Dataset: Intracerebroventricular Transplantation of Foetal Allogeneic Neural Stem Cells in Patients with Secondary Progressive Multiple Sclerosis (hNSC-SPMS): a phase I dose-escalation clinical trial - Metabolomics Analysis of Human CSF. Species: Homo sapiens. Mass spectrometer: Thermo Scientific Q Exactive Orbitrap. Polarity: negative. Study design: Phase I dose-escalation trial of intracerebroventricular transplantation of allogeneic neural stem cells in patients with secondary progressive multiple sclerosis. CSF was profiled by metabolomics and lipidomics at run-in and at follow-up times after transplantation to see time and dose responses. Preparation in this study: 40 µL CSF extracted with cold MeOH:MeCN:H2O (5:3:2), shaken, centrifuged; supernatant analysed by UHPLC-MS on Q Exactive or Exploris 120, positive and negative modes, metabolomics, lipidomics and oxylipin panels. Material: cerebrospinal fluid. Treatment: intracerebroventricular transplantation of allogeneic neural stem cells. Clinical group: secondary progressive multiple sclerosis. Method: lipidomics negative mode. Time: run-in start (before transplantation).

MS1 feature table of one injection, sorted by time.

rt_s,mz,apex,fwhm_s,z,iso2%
288,180.0659,5.9e3,8,-,-
289,671.0998,4.0e4,9,1,50
289,243.0534,1.1e4,10,-,-
289,352.9822,9.0e3,8,-,-
289,232.0615,8.5e3,14,-,-
289,222.9368,8.1e3,6,-,-
289,183.1384,8.1e3,6,-,-
289,263.1404,8.0e3,4,-,-
289,396.9720,7.7e3,3,-,-
289,249.1245,7.6e3,9,-,-
289,438.8241,7.3e3,16,-,-
289,232.9653,7.2e3,9,-,-
289,130.0650,6.9e3,3,-,-
289,283.1919,6.6e3,6,-,-
289,176.8582,6.2e3,5,-,-
289,674.0982,8.3e3,11,-,-
289,282.9953,7.6e3,7,-,-
289,256.8658,7.1e3,3,-,-
289,316.0580,7.0e3,5,-,-
289,181.0088,6.8e3,5,-,-
289,263.1516,6.7e3,3,-,-
289,247.1452,5.9e3,4,-,-
290,523.0805,5.3e4,7,-,-
290,449.0439,2.8e4,7,1,-
290,596.1224,1.1e4,17,-,-
290,274.1566,7.8e3,2,-,-
290,190.0868,6.2e3,2,-,-
290,341.2084,1.1e4,8,-,-
290,583.1026,1.1e4,5,-,-
290,655.1597,1.0e4,9,-,-
290,392.0740,1.0e4,11,-,-
290,507.0854,9.7e3,12,-,-
290,505.0517,9.5e3,8,-,-
290,597.1001,9.3e3,10,-,-
290,669.1203,8.6e3,13,-,-
290,298.2473,7.6e3,5,-,-
290,377.0041,7.3e3,3,-,-
290,264.1820,6.9e3,10,-,-
290,179.1182,6.4e3,4,-,-
291,389.2914,2.1e4,10,-,-
291,368.9769,7.5e3,7,-,-
291,250.1450,8.1e3,13,-,-
291,492.9911,8.0e3,7,-,-
291,317.0724,6.4e3,3,-,-
292,254.2207,8.7e3,11,-,-
292,283.2282,7.9e3,13,-,-
292,201.1129,9.1e3,10,-,-
292,1379.9901,6.7e3,4,-,-
293,222.6784,7.5e3,3,-,-
293,241.1445,6.9e3,6,-,-
293,581.1408,6.6e3,5,-,-
293,172.1416,6.5e3,5,-,-
293,182.8560,5.7e3,3,-,-
293,376.9068,9.2e3,12,-,-
293,179.8595,7.3e3,5,-,-
293,201.8585,7.0e3,4,-,-
294,263.1404,7.6e3,3,-,-
294,221.0246,1.1e4,10,-,-
294,346.0563,7.4e3,2,-,-
294,243.0534,6.2e3,3,-,-
294,301.0060,7.7e3,7,-,-
295,298.2472,6.5e3,4,-,-
295,174.9332,6.3e3,3,-,-
295,256.1556,5.8e3,4,-,-
295,179.0134,5.0e3,2,-,-
295,334.8966,6.9e3,5,-,-
295,181.0087,6.4e3,4,-,-
296,196.1338,7.5e3,4,-,-
296,581.1406,7.2e3,4,-,-
296,135.8936,6.4e3,6,-,-
296,176.8945,7.0e3,6,-,-
296,272.8835,8.7e3,4,-,-
296,271.8614,6.7e3,5,-,-
297,212.0926,5.7e3,2,-,-
297,155.1068,5.3e3,3,-,-
298,283.1919,5.9e3,3,-,-
